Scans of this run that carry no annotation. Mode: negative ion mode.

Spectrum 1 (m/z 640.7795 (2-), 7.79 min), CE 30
(202.0788,32.9);(203.0862,20.9);(400.8674,16.9);(506.8327,12.3);(559.8142,38.9);(567.8013,32.7);(588.8022,7.6);(612.7972,57.9);(616.7986,8.1);(620.7832,100.0);(621.2838,14.6);(621.7831,7.1);(718.7580,7.6);(824.7255,7.3)

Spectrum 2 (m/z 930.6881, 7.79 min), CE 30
(202.0788,10.8);(203.0860,6.1);(718.7604,16.6);(771.7354,2.6);(824.7248,100.0);(825.7274,6.2);(877.7068,15.0);(878.2011,2.5);(930.6890,73.3)

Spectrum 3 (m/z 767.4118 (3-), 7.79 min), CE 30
(201.0715,5.2);(202.0788,28.7);(203.0866,16.9);(694.7671,5.7);(718.7606,39.6);(719.0999,5.4);(726.7490,9.1);(747.7408,24.7);(754.0830,100.0);(754.4173,25.8);(754.7499,18.4);(930.6997,7.5);(983.6791,5.8);(1036.6521,13.4)

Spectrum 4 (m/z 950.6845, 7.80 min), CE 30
(201.0711,2.0);(202.0788,16.7);(203.0859,9.5);(771.7458,3.6);(824.7247,28.3);(825.2234,4.4);(825.7297,2.4);(860.0452,3.2);(877.7065,93.6);(878.2009,15.8);(878.7025,6.3);(930.6888,100.0);(931.1844,17.8);(931.6870,8.0)

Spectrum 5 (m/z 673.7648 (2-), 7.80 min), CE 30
(201.0703,5.9);(202.0788,40.0);(203.0862,22.5);(400.8667,15.2);(506.8325,5.9);(559.8130,18.3);(567.8012,18.6);(612.7958,53.8);(620.7831,100.0);(621.2838,8.6);(673.7656,69.7);(718.7662,6.7);(840.7045,6.8);(946.6607,6.2)

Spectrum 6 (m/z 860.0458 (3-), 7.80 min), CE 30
(201.0707,5.1);(202.0788,29.5);(203.0863,23.0);(776.7172,12.1);(789.4029,19.1);(824.7253,65.1);(825.0472,16.5);(825.3907,9.5);(832.7143,6.8);(840.6998,6.6);(860.0460,100.0);(1089.6316,5.7);(1195.5966,11.0);(1248.5839,11.0)

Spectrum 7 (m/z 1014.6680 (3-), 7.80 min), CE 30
(202.0788,8.0);(203.0867,7.0);(930.6901,100.0);(931.6934,8.0);(966.0125,8.7);(966.3432,2.2);(970.6783,4.0);(1001.3328,22.9);(1001.6634,7.7);(1002.0010,6.7)

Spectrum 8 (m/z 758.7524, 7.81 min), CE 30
(202.0788,9.5);(203.0865,4.4);(506.8312,2.1);(612.7959,47.4);(613.8019,2.7);(665.7803,3.1);(718.7601,100.0);(719.7629,6.4)

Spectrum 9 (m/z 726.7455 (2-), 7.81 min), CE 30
(201.0708,4.3);(202.0788,30.8);(203.0866,16.9);(400.8672,5.8);(612.7954,19.1);(620.7842,24.5);(665.7787,46.1);(666.2801,6.2);(673.7651,94.4);(674.2644,10.1);(674.7634,7.7);(726.7498,100.0);(1354.5387,5.0);(1370.5063,5.5)

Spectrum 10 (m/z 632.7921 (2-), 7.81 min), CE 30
(202.0788,6.3);(203.0866,3.6);(400.8672,9.6);(506.8319,6.0);(559.8142,32.5);(560.3156,3.3);(612.7964,100.0);(613.2975,11.5);(613.7990,4.2);(718.7603,5.3);(824.7244,6.2)

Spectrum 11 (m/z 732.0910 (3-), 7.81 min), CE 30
(188.9388,9.3);(202.0788,30.1);(203.0862,17.2);(683.4388,27.7);(683.7778,4.9);(684.1093,4.7);(718.7606,100.0);(719.0936,27.1);(719.4268,15.4);(877.7112,13.1);(930.6862,13.0);(983.6726,21.4);(984.1710,5.1);(1036.6566,9.6)

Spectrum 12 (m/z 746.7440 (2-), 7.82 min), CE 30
(202.0788,24.3);(203.0865,14.9);(612.7978,4.9);(641.7778,3.7);(665.7778,24.3);(673.7654,32.5);(674.2720,3.9);(694.7582,7.9);(718.7610,44.0);(719.2690,4.9);(722.7646,13.5);(726.7473,100.0);(727.2456,15.7);(727.7483,6.0)

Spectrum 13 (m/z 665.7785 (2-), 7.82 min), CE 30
(188.9389,3.4);(202.0788,5.8);(203.0865,3.5);(400.8668,13.0);(506.8306,5.8);(559.8128,23.5);(612.7952,100.0);(613.2968,11.0);(613.7968,4.1);(665.7773,61.8);(718.7586,6.3);(824.7241,8.0);(930.6881,6.3);(1036.6506,3.1)

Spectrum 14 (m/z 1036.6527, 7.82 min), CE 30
(202.0788,8.2);(203.0861,4.1);(824.7248,20.1);(930.6886,100.0);(931.6923,6.2);(983.6712,14.4);(984.1716,3.1);(1001.3306,2.1);(1036.6523,61.1)

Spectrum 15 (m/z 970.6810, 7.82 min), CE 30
(202.0788,8.9);(203.0865,4.0);(824.7247,18.9);(930.6885,100.0);(931.6926,6.2)

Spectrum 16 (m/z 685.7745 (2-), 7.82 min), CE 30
(202.0788,3.6);(203.0868,2.9);(400.8674,3.7);(559.8159,3.5);(612.7966,40.5);(613.2980,4.4);(665.7788,100.0);(666.2783,13.0);(666.7785,4.5);(930.6878,2.7)

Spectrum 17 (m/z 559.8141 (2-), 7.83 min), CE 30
(188.9393,11.6);(202.0788,16.4);(203.0867,9.3);(294.9033,12.8);(312.9148,6.2);(400.8672,100.0);(506.8316,82.3);(559.8138,31.5);(612.7962,73.8);(613.7991,5.0);(718.7603,37.0);(824.7263,13.0);(930.6880,9.4);(1036.6552,9.1)

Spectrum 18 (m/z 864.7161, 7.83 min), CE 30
(202.0788,9.8);(203.0864,5.2);(612.7965,2.1);(718.7603,32.1);(824.7242,100.0);(825.7256,6.1)

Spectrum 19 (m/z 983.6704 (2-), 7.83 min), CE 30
(201.0705,1.8);(202.0788,15.1);(203.0859,10.0);(824.7308,3.1);(877.7095,19.1);(878.2039,3.0);(900.6901,2.9);(930.4467,1.7);(930.6901,83.3);(931.1876,15.8);(931.6864,5.4);(936.0040,4.3);(971.3412,4.2);(983.6722,100.0)

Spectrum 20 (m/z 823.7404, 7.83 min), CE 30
(202.0788,14.7);(203.0863,7.1);(612.7957,15.8);(665.7789,2.3);(718.7599,100.0);(771.7403,10.5)

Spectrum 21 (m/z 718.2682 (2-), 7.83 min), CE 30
(188.9390,2.3);(202.0788,8.8);(203.0856,5.2);(400.8671,4.0);(506.8309,6.1);(612.7963,100.0);(665.7786,54.4);(666.2781,4.8);(683.4417,2.6);(824.7225,2.6);(877.7064,2.5);(930.6895,4.5);(1354.5504,5.0)

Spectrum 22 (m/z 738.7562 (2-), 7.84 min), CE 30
(202.0788,4.0);(612.7966,4.4);(665.7783,30.0);(666.2793,4.3);(718.7604,100.0);(719.2613,15.1);(719.7612,5.8)

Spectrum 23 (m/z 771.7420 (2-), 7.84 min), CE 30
(202.0788,6.4);(203.0860,3.8);(400.8659,2.6);(612.7951,4.9);(665.7769,30.2);(666.2755,3.8);(718.7585,100.0);(719.2595,15.4);(719.7587,5.2);(771.7410,78.9);(1460.5054,8.2)

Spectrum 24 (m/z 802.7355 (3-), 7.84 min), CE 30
(202.0788,18.7);(203.0861,10.2);(718.7611,32.2);(754.0806,33.2);(754.4164,7.0);(754.7490,4.4);(758.7527,8.8);(771.7421,11.5);(789.4028,100.0);(789.7198,18.6);(790.0669,15.5);(983.6573,4.2);(1036.6586,5.0);(1089.6432,6.7)

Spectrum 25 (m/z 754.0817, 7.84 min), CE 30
(188.9394,26.6);(201.0709,16.1);(202.0788,100.0);(202.1016,5.5);(203.0861,48.6);(206.9505,9.7);(294.9040,5.0);(312.9166,4.1);(400.8686,11.5);(648.1146,4.4);(665.7728,3.8);(683.4378,20.2);(718.7562,17.2);(727.7733,6.6)

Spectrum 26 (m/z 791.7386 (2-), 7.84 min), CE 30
(202.0788,4.6);(203.0863,2.9);(665.7784,4.4);(718.7604,35.9);(719.2628,5.3);(719.7593,2.1);(771.7426,100.0);(772.2400,16.6);(772.7427,6.0)

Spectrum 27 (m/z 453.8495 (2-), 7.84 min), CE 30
(188.9391,7.2);(202.0788,18.9);(203.0861,8.7);(206.9504,2.7);(294.9033,11.2);(312.9148,6.5);(400.8673,100.0);(401.8715,4.0);(506.8320,30.2);(612.7953,7.8);(718.7604,2.8)

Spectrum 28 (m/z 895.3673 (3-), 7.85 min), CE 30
(201.0697,3.9);(202.0788,21.8);(203.0863,14.4);(824.7239,10.4);(825.0594,3.5);(860.0462,48.4);(860.3718,15.2);(860.7078,6.3);(872.7035,4.1);(881.7093,9.7);(895.3665,100.0);(1195.6195,5.1);(1248.5846,7.1);(1301.5593,8.3)

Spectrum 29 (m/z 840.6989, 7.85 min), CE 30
(201.0710,6.7);(202.0788,56.6);(203.0867,25.0);(612.7966,31.6);(628.7722,16.1);(718.5964,3.6);(718.7608,85.8);(719.7635,4.8);(734.7349,100.0);(735.7402,5.7);(775.7473,5.8);(779.7267,4.2);(828.7430,4.2);(840.6987,61.1)

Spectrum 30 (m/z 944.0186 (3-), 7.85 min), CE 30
(201.0720,3.7);(202.0788,16.2);(203.0866,13.0);(860.0514,4.4);(860.3871,3.1);(895.3660,40.1);(895.6978,10.5);(896.0341,7.3);(930.4390,2.2);(930.6970,100.0);(931.0305,30.1);(931.3663,20.4);(931.7099,2.5);(1301.5710,3.2)

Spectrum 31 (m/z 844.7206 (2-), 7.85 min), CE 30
(202.0788,3.2);(718.7601,4.0);(771.7421,32.3);(772.2386,4.9);(824.7238,100.0);(825.2236,15.7);(825.7249,6.1)

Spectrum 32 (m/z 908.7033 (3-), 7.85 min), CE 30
(202.0788,9.4);(203.0864,7.6);(824.7245,100.0);(825.7275,5.6);(860.0466,28.4);(860.3637,5.1);(860.7098,5.4);(864.7165,34.1);(877.7123,6.8);(895.3666,62.5);(895.7029,18.8);(896.0292,10.5);(896.3734,2.6);(1142.6198,2.1)

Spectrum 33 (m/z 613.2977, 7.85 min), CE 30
(202.0788,10.9);(203.0862,5.2);(400.8674,56.6);(401.8712,2.7);(506.8318,100.0);(507.8348,5.8);(559.8147,7.3)

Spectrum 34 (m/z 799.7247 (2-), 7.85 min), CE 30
(201.0716,5.2);(202.0788,35.0);(203.0862,20.6);(612.7994,5.1);(665.7832,5.8);(718.7611,41.3);(726.7496,33.2);(747.7381,8.9);(771.7438,30.5);(775.7470,15.3);(776.2551,4.9);(779.7302,100.0);(780.2294,18.5);(780.7302,8.4)

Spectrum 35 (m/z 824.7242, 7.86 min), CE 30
(202.0788,8.3);(203.0866,5.1);(612.7969,18.7);(665.7770,3.3);(718.7610,100.0);(719.7630,5.8);(771.7429,13.2);(824.7253,54.0)

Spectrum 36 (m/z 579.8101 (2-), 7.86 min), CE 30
(188.9392,3.5);(202.0788,12.5);(203.0858,7.1);(294.9033,2.2);(400.8673,29.6);(506.8317,36.9);(554.8322,6.4);(559.8141,100.0);(560.3145,11.7);(560.8160,3.7);(612.7966,22.1);(718.7598,18.4);(824.7262,3.4);(930.6813,3.6)

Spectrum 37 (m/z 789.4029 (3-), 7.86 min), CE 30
(188.9391,7.4);(202.0788,24.6);(203.0863,16.8);(718.7650,13.6);(754.0829,66.9);(754.4178,9.4);(754.7476,9.6);(775.7473,13.3);(789.4037,100.0);(930.6855,8.7);(983.6676,12.5);(1036.6503,14.5);(1089.6400,18.0);(1142.6189,9.6)

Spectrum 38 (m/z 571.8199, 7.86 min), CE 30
(106.9866,3.7);(201.0709,7.5);(202.0551,3.6);(202.0788,57.5);(202.1021,3.1);(203.0861,30.8);(400.8675,100.0);(400.9352,3.3);(401.8689,2.7);(506.8321,70.3)

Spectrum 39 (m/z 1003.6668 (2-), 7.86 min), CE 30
(201.0712,2.0);(202.0788,11.6);(203.0866,6.3);(877.7044,2.5);(930.6893,22.7);(931.1865,3.1);(983.6720,100.0);(984.1714,18.4);(984.6750,9.0)

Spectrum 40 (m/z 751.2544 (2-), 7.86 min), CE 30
(162.2835,5.4);(201.0711,16.7);(202.0788,100.0);(203.0866,58.8);(628.7744,7.8);(702.7631,14.9);(738.0859,14.2);(1248.5858,15.2);(1266.6263,5.9);(1354.5469,67.0);(1355.5477,8.9);(1460.5089,73.3);(1461.5276,7.1);(1462.4951,7.6)

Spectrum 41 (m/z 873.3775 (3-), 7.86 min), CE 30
(202.0788,12.5);(203.0865,10.4);(800.7294,2.5);(824.7281,47.5);(825.0486,12.2);(825.3844,8.0);(832.7225,3.0);(853.7033,11.6);(860.0483,100.0);(860.3716,25.7);(860.7131,20.0);(1142.6287,3.0);(1195.6071,2.9);(1248.6061,2.9)

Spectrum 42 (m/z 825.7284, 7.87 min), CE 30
(202.0788,6.9);(203.0862,3.9);(400.8671,2.5);(612.7965,26.4);(613.8030,3.2);(665.7778,4.5);(718.7606,100.0);(719.2584,3.9);(719.7634,19.4);(720.7655,7.1);(771.7427,15.0);(772.2430,5.4);(772.7445,4.1);(825.7270,11.0)

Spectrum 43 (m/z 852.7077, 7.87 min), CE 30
(201.0716,14.3);(202.0788,100.0);(203.0863,49.0);(718.7592,31.3);(726.7487,16.2);(747.7325,7.6);(771.7463,35.2);(779.7291,63.4);(789.4064,7.0);(800.7314,11.1);(824.7227,30.8);(828.7360,17.4);(832.7134,63.1);(833.2195,9.4)

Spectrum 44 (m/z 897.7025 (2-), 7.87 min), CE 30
(202.0788,3.1);(771.7393,2.9);(824.7229,26.2);(825.2246,3.8);(877.7049,100.0);(878.1963,16.6);(878.7007,7.2)

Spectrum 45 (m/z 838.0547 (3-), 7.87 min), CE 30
(201.0713,2.7);(202.0788,13.8);(203.0861,10.3);(754.0784,3.8);(789.4037,34.6);(789.7304,8.7);(790.0688,5.5);(824.7251,100.0);(825.0433,24.0);(825.3862,17.8);(825.7278,2.4);(1089.6410,3.1);(1142.6155,5.5);(1195.6062,2.6)

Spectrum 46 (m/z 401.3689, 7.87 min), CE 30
(188.9392,13.5);(201.0706,2.4);(202.0788,17.5);(203.0864,8.5);(206.9496,6.2);(294.9036,100.0);(295.9068,3.5);(312.9142,68.2)

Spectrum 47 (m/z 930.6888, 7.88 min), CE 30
(202.0788,10.2);(203.0863,5.2);(718.7614,16.0);(771.7361,2.5);(824.7247,100.0);(825.7265,6.4);(860.0451,3.0);(877.7065,14.7);(895.3723,2.2);(930.6890,73.0)

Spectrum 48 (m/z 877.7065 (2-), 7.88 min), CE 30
(202.0788,11.8);(203.0863,6.9);(718.7550,3.4);(771.7430,30.0);(772.2410,4.9);(824.7260,100.0);(825.2278,17.1);(825.7233,6.2);(830.0460,4.7);(865.3746,7.0);(877.7076,98.7);(1672.4336,7.2)

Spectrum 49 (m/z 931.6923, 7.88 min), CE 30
(202.0788,9.8);(203.0869,5.2);(612.7962,4.1);(718.7607,20.6);(719.7618,3.1);(771.7413,4.4);(824.7248,100.0);(825.2163,2.6);(825.7280,20.3);(826.7286,6.5);(877.7075,14.0);(878.2049,5.2);(878.7104,4.2);(931.6922,18.2)

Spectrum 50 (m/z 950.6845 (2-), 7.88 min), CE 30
(202.0788,3.4);(824.7262,3.4);(860.0472,2.8);(877.7077,24.7);(878.1995,4.2);(930.6900,100.0);(931.1893,18.1);(931.6898,8.6)

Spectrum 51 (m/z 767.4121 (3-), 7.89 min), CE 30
(202.0788,23.1);(203.0865,11.8);(718.7601,46.5);(719.0973,8.3);(719.4235,5.6);(726.7471,6.3);(747.7391,23.6);(754.0818,100.0);(754.4141,19.1);(754.7480,12.7);(930.6920,7.5);(983.6741,7.3);(1036.6564,13.7);(1089.6332,5.4)

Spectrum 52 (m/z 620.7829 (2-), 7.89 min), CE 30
(202.0788,77.2);(203.0862,40.2);(400.8673,63.6);(416.8412,18.6);(506.8311,41.1);(514.8208,13.1);(559.8134,40.8);(567.8001,100.0);(612.7953,29.5);(620.7834,97.9);(628.7700,18.7);(718.7615,24.2);(734.7345,28.8);(840.6969,16.4)

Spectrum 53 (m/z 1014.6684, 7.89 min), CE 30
(201.0708,3.4);(202.0788,19.0);(203.0865,11.4);(824.7234,6.0);(930.6882,100.0);(931.0485,2.1);(931.6942,7.3);(966.0109,9.0);(966.3457,2.6);(1001.3348,3.7)

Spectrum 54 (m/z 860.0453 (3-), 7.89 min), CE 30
(202.0788,24.0);(203.0867,14.8);(776.7188,9.3);(789.3984,11.5);(824.7265,51.2);(825.0452,13.5);(825.3834,10.0);(832.7214,5.8);(840.7015,8.7);(860.0465,100.0);(1089.6299,5.1);(1142.6089,8.4);(1195.5978,7.4);(1248.5750,12.8)

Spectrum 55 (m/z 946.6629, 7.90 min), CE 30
(201.0712,11.5);(202.0788,92.0);(203.0860,46.6);(718.7608,22.8);(734.7348,16.9);(824.7249,73.9);(825.7344,4.6);(832.7030,4.9);(840.6988,100.0);(841.7026,5.8);(881.7360,2.7);(885.6971,2.7);(893.6844,3.1);(946.6624,85.0)

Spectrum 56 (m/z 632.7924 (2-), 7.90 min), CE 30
(202.0788,9.1);(203.0867,4.6);(400.8674,8.4);(506.8320,5.8);(559.8146,31.8);(560.3155,3.1);(612.7969,100.0);(613.2980,11.7);(613.8009,3.8);(718.7615,4.3);(824.7255,6.1)

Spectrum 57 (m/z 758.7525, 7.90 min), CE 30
(201.0720,2.1);(202.0788,15.8);(203.0860,7.9);(612.7958,46.6);(665.7814,2.9);(718.7600,100.0);(719.7634,5.9)

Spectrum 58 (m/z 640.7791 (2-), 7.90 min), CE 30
(201.0706,6.4);(202.0788,51.3);(203.0866,27.4);(400.8668,16.5);(506.8323,10.9);(559.8138,30.7);(567.8015,23.2);(612.7962,53.0);(616.7933,7.3);(620.7831,100.0);(621.2834,11.6);(621.7845,9.5);(718.7614,7.2);(824.7287,6.4)

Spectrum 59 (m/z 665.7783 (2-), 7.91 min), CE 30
(188.9389,3.3);(202.0788,13.3);(203.0863,7.5);(400.8669,12.7);(506.8319,6.5);(559.8143,22.9);(612.7964,100.0);(613.2975,11.7);(613.7980,4.5);(665.7786,57.1);(718.7618,6.2);(824.7270,8.1);(930.6870,6.4);(1036.6576,2.8)

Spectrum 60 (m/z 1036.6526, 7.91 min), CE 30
(201.0707,3.0);(202.0788,18.1);(203.0861,9.2);(824.7241,20.3);(877.7043,2.1);(930.6885,100.0);(931.1722,2.4);(931.6905,7.1);(983.6718,10.7);(984.1815,2.2);(1036.6522,60.5)

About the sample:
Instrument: Thermo Orbitrap Exploris 120
Preparation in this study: Cells scraped in cold 80% methanol, sonicated, dried under nitrogen, reconstituted; HILIC (BEH Amide) negative-mode Orbitrap Exploris 120, m/z 70-1050, MS2 HCD; pooled QC injected every 10 runs.
Run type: pooled QC
Sample: material: Tumor cells; chromatography: HILIC; ACQUITY UPLC BEH Amide (150 x 2.1 mm, 1.7 μm)
Study: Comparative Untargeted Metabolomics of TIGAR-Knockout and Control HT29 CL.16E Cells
